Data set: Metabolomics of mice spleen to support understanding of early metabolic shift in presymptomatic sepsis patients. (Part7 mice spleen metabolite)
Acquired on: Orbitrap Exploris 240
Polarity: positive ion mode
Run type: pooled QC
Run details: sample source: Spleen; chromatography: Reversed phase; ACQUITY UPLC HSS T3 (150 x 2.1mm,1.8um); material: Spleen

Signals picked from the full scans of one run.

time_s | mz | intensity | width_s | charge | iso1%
73 | 158.092 | 1.6e6 | 4 | 1 | 7
73 | 176.116 | 1.3e6 | 3 | - | -
73 | 247.058 | 1.0e6 | 3 | - | -
73 | 130.098 | 7.0e5 | 3 | - | -
73 | 204.098 | 6.2e5 | 5 | - | -
73 | 441.176 | 4.0e5 | 3 | - | -
73 | 358.035 | 3.0e5 | 3 | - | -
73 | 84.044 | 2.4e6 | 5 | - | -
73 | 157.170 | 2.1e6 | 3 | 1 | 15
73 | 117.959 | 1.2e6 | 4 | 1 | 7
73 | 191.066 | 1.1e6 | 3 | - | -
73 | 284.135 | 8.6e5 | 3 | - | -
73 | 124.087 | 7.1e5 | 3 | - | -
73 | 247.985 | 6.1e5 | 3 | - | -
73 | 533.258 | 4.8e5 | 3 | 1 | 24
73 | 349.033 | 4.1e5 | 3 | - | -
73 | 153.092 | 3.7e5 | 3 | - | -
73 | 76.076 | 3.1e5 | 3 | - | -
73 | 271.104 | 3.0e5 | 5 | - | -
74 | 198.097 | 1.1e6 | 5 | - | -
74 | 198.124 | 8.5e5 | 3 | - | -
74 | 332.193 | 8.0e5 | 3 | - | -
74 | 270.120 | 6.4e5 | 3 | - | -
74 | 180.087 | 5.7e5 | 7 | - | -
75 | 207.098 | 2.3e6 | 3 | 1 | 10
75 | 234.108 | 1.7e6 | 3 | 1 | 10
75 | 160.097 | 7.0e5 | 2 | - | -
75 | 290.146 | 7.1e5 | 3 | - | -
75 | 84.081 | 3.5e5 | 4 | - | -
76 | 161.128 | 2.4e6 | 3 | 1 | 8
76 | 144.102 | 1.4e6 | 3 | - | -
76 | 249.072 | 1.1e6 | 3 | - | -
76 | 122.027 | 6.5e5 | 3 | - | -
76 | 145.050 | 3.5e5 | 5 | - | -
77 | 202.078 | 1.7e6 | 9 | - | -
77 | 289.162 | 1.5e6 | 3 | 1 | 10
77 | 205.082 | 1.0e6 | 3 | 1 | 8
77 | 285.119 | 5.1e5 | 5 | - | -
77 | 203.086 | 4.8e5 | 9 | - | -
77 | 244.093 | 4.2e5 | 3 | - | -
77 | 310.113 | 3.6e5 | 3 | - | -
77 | 85.028 | 2.9e5 | 5 | - | -
77 | 235.165 | 1.2e6 | 3 | - | -
77 | 203.053 | 8.8e5 | 4 | - | -
77 | 219.026 | 5.3e5 | 3 | - | -
77 | 104.115 | 3.7e5 | 4 | - | -
78 | 217.082 | 6.0e5 | 3 | - | -
78 | 176.103 | 4.5e5 | 3 | - | -
78 | 189.087 | 4.2e5 | 3 | - | -
78 | 166.053 | 4.1e5 | 3 | - | -
78 | 233.063 | 2.9e5 | 4 | - | -
79 | 363.235 | 1.1e6 | 3 | - | -
79 | 244.166 | 5.0e5 | 3 | - | -
79 | 241.130 | 2.9e5 | 3 | - | -
79 | 204.098 | 9.5e5 | 3 | 1 | 7
79 | 262.103 | 8.9e5 | 5 | 1 | 10
79 | 186.087 | 7.5e5 | 3 | 1 | 9
79 | 187.071 | 7.2e5 | 3 | - | -
79 | 173.042 | 5.6e5 | 3 | - | -
79 | 318.202 | 4.9e5 | 3 | - | -
79 | 247.153 | 4.0e5 | 3 | - | -
79 | 168.087 | 3.1e5 | 3 | - | -
80 | 147.076 | 2.6e6 | 2 | 1 | 6
80 | 198.089 | 2.1e6 | 3 | 1 | 5
80 | 222.097 | 9.7e5 | 3 | - | -
80 | 186.076 | 8.7e5 | 3 | 1 | 10
80 | 260.053 | 7.5e5 | 3 | 1 | 8
80 | 113.000 | 2.9e6 | 3 | - | -
80 | 187.037 | 2.8e6 | 3 | 1 | 5
80 | 204.087 | 2.0e6 | 3 | 1 | 10
80 | 184.073 | 1.8e6 | 5 | 1 | 6
80 | 201.087 | 1.3e6 | 3 | 1 | 9
80 | 235.092 | 1.0e6 | 3 | - | -
80 | 159.076 | 9.0e5 | 4 | - | -
80 | 244.079 | 8.9e5 | 3 | 1 | 9
80 | 256.069 | 5.8e5 | 3 | - | -
80 | 240.096 | 5.7e5 | 3 | - | -
80 | 138.055 | 3.7e5 | 3 | - | -
80 | 168.066 | 3.1e5 | 3 | - | -
80 | 199.069 | 3.0e5 | 3 | - | -
81 | 370.074 | 7.4e5 | 3 | - | -
81 | 264.119 | 3.2e5 | 3 | - | -
81 | 319.197 | 2.9e5 | 3 | - | -
82 | 87.044 | 2.0e6 | 3 | - | -
82 | 86.060 | 1.1e6 | 3 | - | -
82 | 110.071 | 1.0e6 | 3 | - | -
83 | 290.146 | 1.2e6 | 3 | - | -
83 | 192.980 | 3.1e5 | 3 | - | -
83 | 191.102 | 1.1e6 | 3 | - | -
83 | 69.137 | 9.4e5 | 3 | - | -
83 | 111.148 | 5.1e5 | 3 | - | -
84 | 275.135 | 2.8e6 | 3 | 1 | 6
84 | 202.078 | 1.8e6 | 4 | 1 | 15
84 | 102.091 | 1.6e6 | 3 | - | -
84 | 332.274 | 1.2e6 | 2 | - | -
84 | 85.028 | 1.1e6 | 3 | - | -
84 | 163.110 | 8.1e5 | 3 | - | -
84 | 203.086 | 5.7e5 | 4 | - | -
84 | 89.964 | 5.5e5 | 8 | - | -
84 | 173.092 | 5.0e5 | 4 | - | -
84 | 257.124 | 5.0e5 | 3 | - | -
84 | 88.076 | 3.0e5 | 6 | - | -
84 | 188.176 | 2.8e6 | 3 | 1 | 9
84 | 117.959 | 1.4e6 | 8 | - | -
84 | 263.087 | 1.4e6 | 3 | - | -
84 | 69.045 | 1.2e6 | 4 | - | -
84 | 245.077 | 1.0e6 | 3 | - | -
84 | 73.969 | 3.7e5 | 23 | - | -
85 | 147.076 | 6.7e5 | 3 | - | -
86 | 289.187 | 2.4e6 | 3 | - | -
86 | 177.087 | 1.4e6 | 3 | - | -
86 | 76.076 | 6.9e5 | 3 | - | -
86 | 247.042 | 6.7e5 | 3 | - | -
86 | 237.054 | 4.3e5 | 2 | - | -
86 | 390.210 | 3.1e5 | 2 | - | -
87 | 391.182 | 9.4e5 | 3 | - | -
87 | 230.114 | 3.8e5 | 5 | 1 | 8
87 | 114.091 | 3.4e5 | 25 | 1 | 12
87 | 347.192 | 3.1e5 | 3 | - | -
87 | 205.082 | 1.9e6 | 3 | 1 | 8
87 | 278.128 | 1.4e6 | 3 | 1 | 10
87 | 221.113 | 1.2e6 | 3 | - | -
87 | 382.182 | 5.8e5 | 2 | 1 | 11
88 | 337.161 | 1.5e6 | 3 | 1 | 14
88 | 222.097 | 7.7e5 | 5 | 1 | 12
88 | 183.074 | 4.6e5 | 3 | - | -
88 | 162.076 | 4.3e5 | 3 | - | -
88 | 276.155 | 3.7e5 | 3 | - | -
89 | 215.995 | 7.1e5 | 3 | - | -
89 | 400.116 | 6.9e5 | 2 | - | -
89 | 276.119 | 5.4e5 | 3 | - | -
89 | 262.103 | 3.3e5 | 3 | - | -
89 | 399.108 | 3.0e5 | 3 | - | -
89 | 285.053 | 2.9e5 | 3 | - | -
89 | 120.066 | 2.2e6 | 2 | 1 | 5
89 | 137.071 | 1.1e6 | 2 | - | -
89 | 244.079 | 5.2e5 | 5 | 1 | 13
89 | 187.071 | 4.2e5 | 5 | - | -
90 | 104.107 | 1.9e6 | 5 | - | -
90 | 204.087 | 1.1e6 | 5 | 1 | 10
90 | 186.076 | 6.1e5 | 6 | 1 | 10
90 | 201.087 | 5.7e5 | 3 | - | -
91 | 138.055 | 7.5e5 | 3 | 1 | 7
91 | 89.964 | 4.7e5 | 7 | - | -
91 | 247.042 | 3.1e5 | 5 | - | -
91 | 69.045 | 5.0e5 | 4 | 1 | 4
92 | 224.113 | 1.3e6 | 3 | - | -
92 | 206.102 | 3.9e5 | 3 | - | -
92 | 169.059 | 3.0e5 | 5 | - | -
93 | 263.146 | 2.0e6 | 2 | - | -
93 | 102.055 | 1.5e6 | 3 | 1 | 4
93 | 187.071 | 1.3e6 | 2 | - | -
93 | 205.082 | 1.1e6 | 2 | - | -
93 | 133.074 | 8.9e5 | 3 | - | -
93 | 375.224 | 8.1e5 | 2 | - | -
93 | 162.956 | 5.9e5 | 3 | - | -
93 | 130.086 | 5.5e5 | 3 | - | -
93 | 194.048 | 5.4e5 | 3 | - | -
93 | 262.103 | 5.1e5 | 2 | - | -
93 | 129.102 | 5.1e5 | 3 | - | -
93 | 235.092 | 5.1e5 | 3 | - | -
93 | 87.055 | 4.9e5 | 3 | - | -
93 | 252.163 | 4.7e5 | 2 | - | -
93 | 201.632 | 4.5e5 | 3 | - | -
93 | 278.128 | 4.5e5 | 2 | - | -
93 | 130.050 | 4.5e5 | 3 | - | -
93 | 172.108 | 4.2e5 | 2 | - | -
93 | 221.113 | 3.9e5 | 2 | - | -
93 | 134.027 | 3.8e5 | 2 | - | -
93 | 190.132 | 3.5e5 | 2 | - | -
93 | 248.160 | 3.5e5 | 2 | - | -
93 | 374.276 | 2.8e5 | 2 | - | -
93 | 148.060 | 2.8e6 | 3 | - | -
93 | 161.092 | 2.5e6 | 3 | - | -
93 | 200.103 | 1.8e6 | 3 | 1 | 10
93 | 276.192 | 1.6e6 | 2 | - | -
93 | 227.114 | 1.5e6 | 3 | 1 | 10
93 | 144.102 | 9.5e5 | 3 | - | -
93 | 272.172 | 8.8e5 | 3 | - | -
93 | 250.086 | 5.7e5 | 3 | - | -
93 | 377.203 | 5.2e5 | 2 | - | -
93 | 259.093 | 4.8e5 | 2 | - | -
93 | 173.092 | 4.7e5 | 3 | - | -
93 | 374.113 | 4.4e5 | 2 | - | -
93 | 248.124 | 4.2e5 | 3 | - | -
93 | 228.171 | 3.5e5 | 2 | - | -
93 | 74.060 | 3.4e5 | 3 | - | -
93 | 333.188 | 3.3e5 | 3 | - | -
94 | 244.129 | 1.2e6 | 3 | 1 | 9
95 | 156.077 | 7.5e5 | 5 | - | -
95 | 237.135 | 7.0e5 | 3 | 1 | 14
95 | 260.197 | 6.4e5 | 3 | - | -
95 | 215.016 | 6.2e5 | 4 | 1 | 6
95 | 73.969 | 3.1e5 | 7 | - | -
95 | 193.064 | 5.4e5 | 4 | 1 | 10
95 | 126.022 | 3.2e5 | 3 | - | -
95 | 74.096 | 2.9e5 | 9 | - | -
95 | 168.032 | 2.9e5 | 3 | - | -
97 | 186.106 | 1.3e6 | 3 | 1 | 8
97 | 232.092 | 6.4e5 | 3 | - | -
